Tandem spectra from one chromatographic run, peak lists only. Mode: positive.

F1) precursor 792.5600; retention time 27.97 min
large (above 15% of base peak): 184.073	607.557 | small (below 15%): 109.101	185.077	186.079	341.299	465.235	509.201	651.461

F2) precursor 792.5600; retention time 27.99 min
large (above 15% of base peak): 606.565	607.589	774.573 | small (below 15%): 605.591	608.474	651.602

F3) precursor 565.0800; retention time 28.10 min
large (above 15% of base peak): 371.070	460.240	546.635	547.441 | small (below 15%): 321.234	358.088	398.968	401.254	433.390	447.377	449.259	459.424	467.508	477.126	489.271	491.564	504.662	505.469	506.398	507.436	519.238	520.424	521.363	529.387	548.370	549.031

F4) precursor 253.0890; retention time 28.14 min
large (above 15% of base peak): 193.115	195.104	211.019	217.230	235.138 | small (below 15%): 123.095	141.165	143.047	151.074	153.108	161.191	169.065	175.001	177.110	179.146	189.222	194.106	197.094	207.176	211.791	236.188

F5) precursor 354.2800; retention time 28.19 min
large (above 15% of base peak): 103.056	175.040	267.011	337.216 | small (below 15%): 309.249	336.231

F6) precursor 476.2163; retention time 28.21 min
large (above 15% of base peak): 341.063	355.139	371.020	413.205	416.369	420.225	431.209	458.346	459.362 | small (below 15%): 107.117	109.055	135.047	137.168	169.153	221.161	225.129	229.208	255.141	283.192	289.296	298.831	326.945	345.149	346.238	353.237	377.288	388.299	389.155	395.075	402.160	405.458	414.178	418.391	430.149	432.219	441.350

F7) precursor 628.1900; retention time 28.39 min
large (above 15% of base peak): 222.962	341.275	355.009	371.068	445.065	593.034 | small (below 15%): 206.996	269.028	297.074	342.314	609.522	610.435	611.306

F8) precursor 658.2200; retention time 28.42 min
large (above 15% of base peak): 223.038	355.047	357.045	371.112	372.103	373.091	445.114	446.146	447.114	595.111 | small (below 15%): 207.003	208.029	208.988	224.118	225.063	297.171	299.152	356.073	431.133

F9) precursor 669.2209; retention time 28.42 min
large (above 15% of base peak): 447.383	473.527	484.473	503.290	509.496	528.427	549.612	568.197	571.581	582.465	588.443	606.570	609.612	610.700	611.509	613.153	650.713	651.502 | small (below 15%): 283.184	312.220	349.207	355.295	481.562	505.477	531.528	535.019	545.682	573.304	596.280	599.461	605.652	622.619	623.744	624.456	631.235	652.461

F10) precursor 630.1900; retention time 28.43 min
large (above 15% of base peak): 223.090	224.009	224.975	357.112	371.031	372.078	373.070	447.106	595.232	612.650 | small (below 15%): 207.017	207.949	209.034	211.245	240.976	355.138	389.109	390.167	391.080	445.148	446.045	555.613	571.484	594.540	596.109	611.574	613.484

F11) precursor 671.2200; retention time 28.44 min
large (above 15% of base peak): 351.299	419.708	449.348	497.409	506.212	527.472	530.530	541.321	546.899	551.447	552.756	556.385	573.530	595.416	608.237	614.291	625.976	634.514	635.681	638.197	653.262	654.302 | small (below 15%): 207.074	327.234	356.409	374.982	448.169	519.482	533.591	550.646	572.454	575.253	594.177	608.855	611.324	636.507

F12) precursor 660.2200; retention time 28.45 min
large (above 15% of base peak): 222.980	225.014	357.033	358.038	359.059	371.098	372.094	373.069	374.046	375.073	447.111	448.121	449.130	597.146 | small (below 15%): 206.987	208.042	209.020	223.991	226.010	226.995	299.048	355.153	356.072	391.144	433.118	446.103	581.161	596.227	642.574	651.345

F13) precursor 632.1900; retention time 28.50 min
large (above 15% of base peak): 223.119	225.089	358.089	359.081	373.124	374.103	375.134	392.297	447.305	448.268	449.206	574.442	597.096	613.528	614.451	615.349 | small (below 15%): 207.100	209.087	224.078	226.097	227.049	242.016	298.223	341.263	356.056	357.093	371.304	372.304	391.200	393.410	446.348	502.484	534.477	568.785	569.496	572.378

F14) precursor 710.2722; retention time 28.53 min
large (above 15% of base peak): 223.134	234.125	371.228	410.186	423.333	525.514	537.009	569.447	580.407	593.075	623.385	629.617	634.472	651.929	652.583	654.574	665.514	667.556	674.469	692.590	693.543 | small (below 15%): 207.092	328.297	377.355	429.110	445.222	503.337	562.442	574.354	599.085	605.682	615.646	638.635	646.704	647.601	691.733

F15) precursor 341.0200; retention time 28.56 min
large (above 15% of base peak): 95.103	97.094	109.056	111.078	123.111	267.239	281.209	285.266	323.290	324.952	326.016 | small (below 15%): 85.111	125.164	135.141	137.087	139.046	151.145	153.171	165.204	167.103	179.117	187.106	215.259	229.152	249.232	253.136	265.238	282.206	294.240	295.245	296.200	297.109	304.353	305.206	322.200	324.253

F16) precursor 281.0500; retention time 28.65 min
large (above 15% of base peak): 221.197	223.005	239.063	245.172	263.147 | small (below 15%): 105.002	111.117	113.081	123.045	192.938	203.120	205.234	207.137	222.070	225.189	235.256	263.982

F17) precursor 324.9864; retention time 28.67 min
large (above 15% of base peak): 307.163 | small (below 15%): 109.147	113.109	123.146	139.139	141.133	149.177	153.081	165.095	179.229	181.206	193.023	195.158	197.169	209.148	210.969	215.168	257.315	265.253	267.322	268.304	269.169	271.261	279.251	280.300	281.045	283.141	289.345	293.122	297.281	308.155

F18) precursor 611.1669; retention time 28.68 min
large (above 15% of base peak): 149.045	221.084	222.085	285.010	286.010	299.062	355.070	356.070 | small (below 15%): 167.056	239.095	240.095	267.000	281.051	282.052	300.063	345.977	400.985	401.984	415.039	416.036	418.993	419.998

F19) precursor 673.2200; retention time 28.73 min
large (above 15% of base peak): 613.398	615.314	637.373	638.516	654.718	655.466	656.549	657.250 | small (below 15%): 353.325	367.266	371.931	382.237	399.181	451.081	453.238	459.358	460.234	478.704	484.520	501.459	518.279	531.525	532.424	537.473	553.021	571.548	574.643	575.498	591.326	596.133	597.314	612.639	616.514	627.513	629.518	641.800

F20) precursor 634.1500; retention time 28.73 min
large (above 15% of base peak): 633.150	634.151 | small (below 15%): 634.333	634.371

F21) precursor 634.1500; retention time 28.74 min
large (above 15% of base peak): 493.467	615.645	616.552	617.481

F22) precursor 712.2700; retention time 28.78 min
large (above 15% of base peak): 373.355	527.452	571.370	595.379	614.592	625.254	631.676	676.417	694.372	695.438 | small (below 15%): 243.006	349.083	421.340	431.169	449.468	453.451	500.382	547.429	549.687	576.146	579.609	591.189	600.154	617.310	635.453	637.463	648.632	649.588	653.338	656.310	667.528	668.281	669.489	672.237	677.608	682.334

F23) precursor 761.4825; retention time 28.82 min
large (above 15% of base peak): 184.008	219.125	744.425 | small (below 15%): 185.027	203.160	282.169	505.197	506.155	575.523	576.587	632.221	688.417	701.630	743.602

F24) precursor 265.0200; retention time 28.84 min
large (above 15% of base peak): 247.287 | small (below 15%): 123.118	141.128	151.172	163.122	169.109	177.127	191.113	209.117	222.129	223.228	229.181	237.153	248.237

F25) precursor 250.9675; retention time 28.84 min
large (above 15% of base peak): 250.968 | small (below 15%): 95.049	95.085	98.984	121.102	123.080	133.101	137.095	147.117	153.070	204.138	215.179	232.132	233.037	233.147	233.188	240.947	241.987

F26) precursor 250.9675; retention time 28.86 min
large (above 15% of base peak): 175.045	205.141	215.172	233.170 | small (below 15%): 109.063	113.054	117.085	119.031	123.078	137.144	139.070	147.100	163.016	167.114	173.047	181.073	191.239	193.153	195.155	207.136	209.172	210.215	232.048	234.233

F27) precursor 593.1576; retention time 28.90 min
large (above 15% of base peak): 355.108	399.445	495.476	533.315	535.322	547.498	574.613	575.534	576.747	585.040 | small (below 15%): 195.032	245.229	302.177	309.300	311.347	341.276	355.907	371.204	407.250	449.296	461.285	473.344	475.283	488.232	491.497	493.728	502.729	518.981	529.710	530.359	534.354	543.488	548.586	549.594	557.243	568.132

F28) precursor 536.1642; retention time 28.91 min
large (above 15% of base peak): 149.045	281.051	299.062	344.976	415.037 | small (below 15%): 147.066	167.055	221.084	223.063	225.043	239.094	326.966	341.018	359.029

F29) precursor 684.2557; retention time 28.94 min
large (above 15% of base peak): 149.045	221.084	225.043	239.095	285.009	299.062	341.018	355.070	359.028	429.088 | small (below 15%): 167.055	223.065	267.001	281.051	295.103	400.984	418.996	475.007

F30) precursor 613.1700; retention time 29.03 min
large (above 15% of base peak): 355.107	356.091	357.063	358.048	449.471	549.604	553.316	555.198	567.526	580.136	595.597	596.355 | small (below 15%): 222.225	268.121	283.114	321.168	372.135	373.198	374.179	419.231	469.151	483.406	508.227	515.323	519.407	531.195	532.460	537.386	539.403	550.570	552.355	557.128	568.427	577.127	594.528	604.467

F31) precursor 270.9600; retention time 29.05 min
large (above 15% of base peak): 158.154 | small (below 15%): 105.989	159.157	254.249

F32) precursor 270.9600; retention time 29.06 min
large (above 15% of base peak): 158.113	159.082	197.192	211.084	225.208	227.222	229.133	234.913	243.157	253.200	254.286 | small (below 15%): 111.135	124.136	126.046	139.086	151.091	170.144	171.156	173.039	185.857	193.060	205.235	209.843	213.173	213.807	215.187	226.242	228.263	229.977	236.216	238.171	252.167

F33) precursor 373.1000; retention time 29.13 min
large (above 15% of base peak): 287.007	357.068 | small (below 15%): 187.095	195.036	196.040	197.041	268.996	283.264	285.011	286.010

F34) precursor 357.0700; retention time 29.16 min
large (above 15% of base peak): 268.996	285.010	287.007	357.068 | small (below 15%): 266.999	270.976	286.010	299.045	341.036

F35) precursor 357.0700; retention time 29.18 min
large (above 15% of base peak): 115.033	245.121	266.929	268.974	299.066	339.245	341.085 | small (below 15%): 113.069	132.965	180.890	209.201	227.029	267.996	269.951	283.086	297.230	311.251	312.251	315.173	340.238

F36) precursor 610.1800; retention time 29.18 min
large (above 15% of base peak): 149.045	221.084	285.010	299.062	355.070 | small (below 15%): 239.095	266.999	281.051	344.977	400.984	415.036	418.995

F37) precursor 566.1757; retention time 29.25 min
large (above 15% of base peak): 222.999	281.061	297.027	298.998	461.263	503.405	520.479	521.104	548.554 | small (below 15%): 224.132	342.186	357.318	371.031	372.084	381.349	392.309	401.272	403.037	425.412	429.082	445.366	478.145	481.170	485.343	492.426	508.357	521.863	530.423	531.584	540.474	547.695	549.390	550.152

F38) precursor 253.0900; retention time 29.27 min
large (above 15% of base peak): 193.082	195.046	207.233	211.016	217.228	235.154 | small (below 15%): 123.085	153.117	169.100	175.120	177.177	183.233	211.833	225.220	235.947

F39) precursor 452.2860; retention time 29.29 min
large (above 15% of base peak): 407.229	434.310	435.342 | small (below 15%): 151.070	258.308	290.229	353.285	366.944	373.056	378.352	389.243	392.235	394.282	406.274	409.759	416.183	417.436	433.422	443.480

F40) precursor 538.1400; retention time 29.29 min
large (above 15% of base peak): 149.045	151.042	167.056	184.073	281.051	282.052	283.048	299.062	300.062	301.059	344.976	346.974	417.035 | small (below 15%): 100.112	104.107	147.065	150.044	168.055	221.084	222.084	223.065	225.043	227.038	239.095	328.964	334.409	343.017	345.978	359.027	361.026	406.446	416.042	419.858

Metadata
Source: Mus musculus
Acquired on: LTQ Orbitrap Velos
Study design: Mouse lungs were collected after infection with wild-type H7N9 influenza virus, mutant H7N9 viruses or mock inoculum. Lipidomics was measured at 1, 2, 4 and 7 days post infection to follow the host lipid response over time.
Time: 7 days
Method: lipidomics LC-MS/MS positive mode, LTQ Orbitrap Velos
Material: lung
Title: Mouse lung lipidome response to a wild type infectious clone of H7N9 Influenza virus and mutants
